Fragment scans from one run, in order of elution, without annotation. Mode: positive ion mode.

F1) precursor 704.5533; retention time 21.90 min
70-100% at m/z 340.2947.
30-70% at m/z 339.2910 341.2977.
10-30% at m/z 184.0746 267.2885 313.2763 314.2793 364.2612 365.2669.
0-10% at m/z 97.1018 109.1017 266.2847 268.2924 315.2809 366.2698.

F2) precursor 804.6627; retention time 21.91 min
70-100% at m/z 390.2706.
30-70% at m/z 415.2985.
10-30% at m/z 786.6625.
0-10% at m/z 663.5407.

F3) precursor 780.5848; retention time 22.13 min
70-100% at m/z 392.3320 393.3373.
30-70% at m/z 388.3372 389.3144 394.3301 721.5685 762.6378.
10-30% at m/z 387.3335 639.6033 737.5444.
0-10% at m/z 761.7522.

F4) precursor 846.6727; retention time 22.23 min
70-100% at m/z 661.6796.
30-70% at m/z 788.7095.
10-30% at m/z 184.0554.
0-10% at m/z 788.0845.

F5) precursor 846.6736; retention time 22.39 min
70-100% at m/z 661.6076 705.5440.
30-70% at m/z 788.6334.
10-30% at m/z 787.7945.
0-10% at m/z 786.5524.

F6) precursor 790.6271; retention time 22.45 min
70-100% at m/z 184.0745.
10-30% at m/z 185.0780.
0-10% at m/z 186.0789.

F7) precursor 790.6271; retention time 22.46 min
70-100% at m/z 184.0509.
30-70% at m/z 790.6202.
10-30% at m/z 185.0700.
0-10% at m/z 186.0814 506.3268 746.6197 747.5647.

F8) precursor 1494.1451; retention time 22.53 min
70-100% at m/z 606.6287.
30-70% at m/z 605.6663 747.6804.
10-30% at m/z 607.6681 746.1357 760.6740 774.6626.
0-10% at m/z 734.6947 748.6531 763.8231 776.8715.

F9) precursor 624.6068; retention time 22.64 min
70-100% at m/z 283.2678 566.5952.
30-70% at m/z 297.3664 548.6223 605.8060.
10-30% at m/z 338.3898 341.0293 410.3773 502.8404 552.6214 606.6448.
0-10% at m/z 221.2433 264.7180 267.2434 284.2272 309.2982 312.3623 353.2890 362.3170 386.3133 472.3147 492.5449 534.6859 553.7514 565.5929 568.9457 582.6478 607.4921.

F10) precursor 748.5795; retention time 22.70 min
70-100% at m/z 607.5510.
10-30% at m/z 184.0313 606.6812.
0-10% at m/z 605.5684.

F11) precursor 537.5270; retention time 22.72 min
70-100% at m/z 281.2608.
10-30% at m/z 141.0959 155.1907 169.2072 225.2769 239.2432 263.2994 297.2490.
0-10% at m/z 123.0572 125.1686 127.1681 137.1602 282.2817 519.5895 520.2348.

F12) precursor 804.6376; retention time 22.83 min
70-100% at m/z 804.6394.
30-70% at m/z 184.0745.
10-30% at m/z 185.0780.
0-10% at m/z 186.0788.

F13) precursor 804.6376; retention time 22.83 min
70-100% at m/z 184.0213.
30-70% at m/z 760.5601.
10-30% at m/z 185.0154 761.5461.
0-10% at m/z 186.0344 392.3801 746.6521 759.7387.

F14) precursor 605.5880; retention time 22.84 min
70-100% at m/z 299.2463 570.5675 588.4875.
30-70% at m/z 346.3660.
0-10% at m/z 341.3411 569.6638.

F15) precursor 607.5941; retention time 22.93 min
70-100% at m/z 495.2687.
30-70% at m/z 551.3328.
0-10% at m/z 95.0858 439.2042.

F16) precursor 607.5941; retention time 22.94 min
70-100% at m/z 551.3444 572.5352 590.5497.
30-70% at m/z 300.2098 347.3445.
10-30% at m/z 299.2057 301.3214 346.3458 348.3452 495.3111 550.6678 589.5433.
0-10% at m/z 571.7108 573.2696.

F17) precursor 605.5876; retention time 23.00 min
70-100% at m/z 299.2878 570.6633 587.6207 588.6269.
30-70% at m/z 265.3181 346.3555.
10-30% at m/z 569.9268.
0-10% at m/z 247.2433 249.1987 266.1558 283.2260 293.3184 321.3971 340.7068 345.2961.

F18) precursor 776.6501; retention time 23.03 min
70-100% at m/z 184.0357 733.4952.
10-30% at m/z 185.0344 635.5644.
0-10% at m/z 186.1339 414.2807 653.6669.

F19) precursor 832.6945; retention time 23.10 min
70-100% at m/z 184.0745.
30-70% at m/z 415.3225 774.5404.
10-30% at m/z 185.0789.
0-10% at m/z 91.0547 95.0866 121.1031 135.1179 146.9829 186.0784 238.9636 270.0784 320.3336 363.2957 418.3119 523.3293 773.5495.

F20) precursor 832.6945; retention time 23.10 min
70-100% at m/z 832.6859.
30-70% at m/z 415.3241 418.2700 691.6721 731.6521 774.5868.
10-30% at m/z 523.3884 647.5931 773.5427 788.5411 814.6512.
0-10% at m/z 184.0324 185.1042 390.4056 443.4000 446.5016 447.3851 492.4594 495.3399 633.6976 730.7172 750.6050 769.6125 772.7125 775.5704 789.5682 815.6699.

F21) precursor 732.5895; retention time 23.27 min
70-100% at m/z 340.2946.
30-70% at m/z 184.0744 339.2913 341.2974 591.5754.
10-30% at m/z 367.3225 368.3262 369.3288 392.2947 393.2980.
0-10% at m/z 95.0862 97.1018 109.1018 135.1177 266.2577 294.3165 295.3201 336.3287 394.3015.

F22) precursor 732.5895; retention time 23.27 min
70-100% at m/z 591.6071.
10-30% at m/z 392.3627 393.3624 394.3603.
0-10% at m/z 340.3632 714.6283.

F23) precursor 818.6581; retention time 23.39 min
70-100% at m/z 184.0473.
10-30% at m/z 185.0250.

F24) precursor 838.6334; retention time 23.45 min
70-100% at m/z 146.9828.
30-70% at m/z 633.5859 655.5638.
10-30% at m/z 654.6115 778.6043 779.5597.
0-10% at m/z 653.6088 838.6349.

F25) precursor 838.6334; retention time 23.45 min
70-100% at m/z 779.8505.
30-70% at m/z 778.7969.
10-30% at m/z 655.6584.
0-10% at m/z 777.8890.

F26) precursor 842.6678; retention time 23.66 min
70-100% at m/z 184.0323.
30-70% at m/z 766.6264.
10-30% at m/z 783.6277 784.6135.
0-10% at m/z 604.6348 622.5493 782.6924 799.6270.

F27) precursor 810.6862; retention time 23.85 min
70-100% at m/z 146.9827.
30-70% at m/z 164.0093 184.0745 262.2547 627.6114 751.5775.
10-30% at m/z 120.9669 605.5638 626.5883 627.5333 647.5988 669.5817 750.5806.
0-10% at m/z 95.0865 133.0870 185.0779 207.9999 264.2702 280.2656 291.2336 417.3409 418.3423 419.3472 467.2584 767.5643.

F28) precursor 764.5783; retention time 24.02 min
70-100% at m/z 640.6041.
30-70% at m/z 146.9827.

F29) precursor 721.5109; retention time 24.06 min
70-100% at m/z 184.0746.
10-30% at m/z 185.0787.
0-10% at m/z 97.8711 135.8227 152.0253 197.2249 269.2104 320.3329 324.0088 324.3880 328.7373 455.4463 462.4616 484.3668 489.7777 518.2067 603.4465.

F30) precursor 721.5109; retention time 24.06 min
70-100% at m/z 184.0481.
30-70% at m/z 597.4756.
10-30% at m/z 279.2217 438.1808 465.3168 575.7111 580.5082 623.6241 661.5743 663.5521 702.6317 703.6642.
0-10% at m/z 255.2036 317.2803 341.3643 343.2703 357.3651 383.4435 410.3402 439.4005 462.9472 549.7214 588.7493 601.7013 609.8374 638.8794 659.7639 704.5362.

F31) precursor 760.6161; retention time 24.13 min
70-100% at m/z 393.3389.
30-70% at m/z 368.3712 392.3503 394.3387 742.6610.
10-30% at m/z 184.0495 364.3190 365.3067 366.3049 367.3513 369.3739 396.3721.
0-10% at m/z 391.3915 395.3820 397.4210 421.3819 422.3452 619.7806 741.8973.

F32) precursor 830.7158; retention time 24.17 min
70-100% at m/z 184.0744.
10-30% at m/z 185.0780.
0-10% at m/z 186.0788.

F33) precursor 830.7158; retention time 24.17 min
70-100% at m/z 184.0063.
30-70% at m/z 787.5843.
10-30% at m/z 184.9881.
0-10% at m/z 668.6309 689.6342 786.8380.

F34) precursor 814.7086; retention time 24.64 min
70-100% at m/z 184.0743.
10-30% at m/z 264.2700 265.2739.
0-10% at m/z 283.2853.

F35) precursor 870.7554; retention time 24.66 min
70-100% at m/z 794.6321.
30-70% at m/z 812.4933.
10-30% at m/z 184.0753 632.6710.
0-10% at m/z 650.6121.

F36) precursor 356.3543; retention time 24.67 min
70-100% at m/z 338.3969.
10-30% at m/z 314.3477.
0-10% at m/z 81.1062 95.0650 282.3458 313.3534.

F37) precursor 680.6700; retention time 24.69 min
70-100% at m/z 604.5782 622.4740 662.6495 663.6367.
30-70% at m/z 644.6316.
10-30% at m/z 327.4038 338.3611 381.3101 422.4247 543.7271 620.6176 623.5151 624.4166 661.9143.
0-10% at m/z 183.9950 292.2665 326.2887 388.3775 405.3417 420.4175 429.1288 441.4218 567.3434 577.3455 600.8874 617.6837 619.4838 649.0040.

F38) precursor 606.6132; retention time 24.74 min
70-100% at m/z 265.2997 588.6411.
30-70% at m/z 264.3084 587.6848.
10-30% at m/z 237.2934 266.3008 283.3203 575.6819 576.6338.
0-10% at m/z 236.2790 282.2850 341.4081 587.0638.

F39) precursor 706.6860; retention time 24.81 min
70-100% at m/z 184.0743.
0-10% at m/z 332.9379 356.3524.

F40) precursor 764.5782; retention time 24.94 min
70-100% at m/z 746.6060.
30-70% at m/z 623.4359.
10-30% at m/z 663.4935 721.6486 745.6796 748.4644.
0-10% at m/z 184.0481 508.4188 635.0756 640.6763 682.3139 688.4785 704.7156 705.5700 706.7195 720.8227 728.9417 755.2307.

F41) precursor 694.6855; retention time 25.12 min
70-100% at m/z 676.7185.
30-70% at m/z 338.3051 618.6758.
10-30% at m/z 382.7134 410.4556 636.7719 658.5096.
0-10% at m/z 184.0903 280.2595 309.2622 336.3661 350.4305 365.4309 416.4296 443.4683 454.0822 508.0143 552.8574 594.4229 609.6741 634.2664 638.3521 641.8772 650.6886 651.8919 663.1546 675.5156 677.4357.

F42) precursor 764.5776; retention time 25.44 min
70-100% at m/z 497.5065 746.5739.
30-70% at m/z 745.6055.
10-30% at m/z 268.3001 507.4357 535.4491 623.5953 663.5488 704.6548.
0-10% at m/z 183.9537 448.2978 465.4197 491.3356 508.4199 536.4322 551.6733 614.7454 640.8058 662.6856 674.6118 686.4854 703.7634 705.5898 706.7424 721.5842 747.7192 748.6715.

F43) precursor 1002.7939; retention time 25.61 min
70-100% at m/z 1002.8048.
30-70% at m/z 983.9158 984.8818.
10-30% at m/z 451.4814 504.4374 605.6425 738.6584.
0-10% at m/z 452.4307 476.4273 657.7117 671.9777 720.6650 764.6259 766.6908 819.8958 869.7431 870.7543 911.7625 912.9847 920.8101 934.7546 942.9636 943.8389 968.1486 971.7980 983.1951 985.9163 986.7234.

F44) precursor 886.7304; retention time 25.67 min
70-100% at m/z 183.9777.
10-30% at m/z 868.6614 869.5795.

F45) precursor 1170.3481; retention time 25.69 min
70-100% at m/z 1052.1082 1153.1052.
30-70% at m/z 548.3090 900.8410 919.8165 1026.6715 1030.8306 1076.0128 1112.9122 1135.5012.
10-30% at m/z 469.4083 484.4851 524.5206 588.5239 596.5170 784.5925 795.8984 845.1855 858.7767 995.5601 1025.7705 1027.6958 1031.8622 1053.6981 1088.5460 1102.9082 1110.8954 1134.0327.

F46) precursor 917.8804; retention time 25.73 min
70-100% at m/z 367.3339.
30-70% at m/z 605.6018 917.8811.
0-10% at m/z 268.3016 338.3074.

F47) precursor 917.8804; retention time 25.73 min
70-100% at m/z 605.8797.
10-30% at m/z 899.8914.

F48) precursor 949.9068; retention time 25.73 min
70-100% at m/z 399.3604 605.6017.
10-30% at m/z 338.3074.
0-10% at m/z 268.3015.

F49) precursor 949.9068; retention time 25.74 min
70-100% at m/z 399.4884 605.6104.
30-70% at m/z 400.1028 606.2990.
0-10% at m/z 268.3244.

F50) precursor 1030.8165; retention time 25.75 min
70-100% at m/z 1030.8263.
10-30% at m/z 972.8901.
0-10% at m/z 454.3642 480.4216 505.4901 506.3905 569.4819 605.6832 748.6284 765.7128 766.6207 793.6311 847.7912 867.0153 889.7930 914.7639 948.7337 953.9701 955.2776 970.0477 970.8903 986.0800 988.0018 988.8611 997.7266 998.7982 1012.0282 1012.9241.

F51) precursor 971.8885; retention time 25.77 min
70-100% at m/z 940.0070.
30-70% at m/z 940.9756.
0-10% at m/z 840.9716.

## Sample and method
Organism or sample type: Homo sapiens
Acquired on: LTQ Orbitrap Velos
Study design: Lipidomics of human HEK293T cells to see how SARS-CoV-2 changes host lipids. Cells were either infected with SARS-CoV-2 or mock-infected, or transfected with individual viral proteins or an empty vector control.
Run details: strain: HEK293T; material: cells; time: 48 h
Dataset: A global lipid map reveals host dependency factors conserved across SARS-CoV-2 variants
